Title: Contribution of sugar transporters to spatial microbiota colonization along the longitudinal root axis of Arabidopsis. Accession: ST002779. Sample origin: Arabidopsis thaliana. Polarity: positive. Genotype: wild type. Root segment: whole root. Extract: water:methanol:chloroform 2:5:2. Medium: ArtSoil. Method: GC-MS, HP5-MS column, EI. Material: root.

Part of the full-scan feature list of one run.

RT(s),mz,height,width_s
484,174.113,2.9e4,1
484,86.042,4.9e3,2
484,110.022,4.5e3,2
484,155.043,3.7e3,2
486,221.085,4.7e3,1
486,71.085,4.5e3,2
489,180.085,8.4e3,2
489,106.065,6.8e3,1
489,117.073,1.8e4,1
489,131.087,1.0e4,1
489,116.065,7.7e3,1
489,101.041,6.9e3,1
489,100.075,4.4e3,1
489,89.041,3.5e3,2
491,78.031,9.7e3,1
492,194.076,6.8e3,1
492,110.021,1.8e4,2
492,336.047,9.6e3,1
492,241.048,4.8e3,2
494,71.085,5.2e3,2
495,217.073,7.0e3,2
497,190.172,1.5e4,1
497,91.054,7.8e3,2
497,115.054,5.4e3,1
497,65.039,5.1e3,2
497,64.030,4.3e3,2
497,117.069,4.2e3,1
497,105.069,3.8e3,1
497,119.085,3.5e3,2
499,116.053,3.4e4,1
499,144.049,3.9e3,2
499,132.084,2.3e4,1
499,130.068,4.2e3,16
500,85.101,8.7e3,2
500,71.085,8.1e3,2
500,69.069,3.6e3,2
500,131.047,8.2e3,1
500,117.038,2.7e4,1
500,201.131,2.6e4,1
500,129.037,8.9e3,1
502,228.066,9.6e3,1
502,110.021,4.6e3,1
502,184.040,4.4e3,2
502,131.036,5.8e3,5
503,131.087,7.0e3,1
503,130.070,3.7e3,4
503,186.094,3.8e3,1
506,86.042,1.9e4,1
506,100.058,1.5e4,1
506,133.049,7.3e3,1
506,262.149,4.3e3,1
507,130.061,5.3e3,1
507,131.039,7.3e3,1
507,259.081,4.0e3,2
510,158.136,1.8e4,1
511,71.085,2.5e4,1
511,85.101,1.5e4,1
511,70.077,5.9e3,2
511,69.070,5.3e3,2
511,84.091,4.2e3,1
511,83.085,4.2e3,1
512,293.143,3.6e4,1
512,175.061,3.0e4,1
512,71.031,2.8e4,1
512,159.066,2.6e4,1
512,113.035,2.2e4,1
512,116.064,2.2e4,1
512,60.032,2.0e4,1
512,373.093,1.7e4,2
512,130.073,1.6e4,2
512,91.054,1.5e4,1
512,174.089,1.2e4,1
512,287.040,1.0e4,1
512,128.065,9.9e3,1
512,100.996,8.7e3,1
512,305.070,8.5e3,1
512,263.132,8.0e3,1
512,308.960,7.9e3,1
512,103.998,7.9e3,2
512,162.055,6.5e3,1
512,78.989,5.8e3,1
512,108.958,5.4e3,1
512,241.054,5.1e3,2
512,88.033,4.6e3,1
512,143.042,4.4e3,1
512,83.032,4.0e3,2
512,219.246,3.9e3,2
512,196.989,3.3e4,1
512,135.996,3.3e4,1
512,210.026,3.3e4,1
512,153.016,3.3e4,1
512,228.039,3.2e4,1
512,122.969,2.7e4,1
512,106.970,2.6e4,1
512,318.094,2.5e4,1
512,284.188,2.5e4,1
512,70.023,2.3e4,1
512,76.031,2.2e4,1
512,145.051,2.1e4,1
512,223.079,2.1e4,1
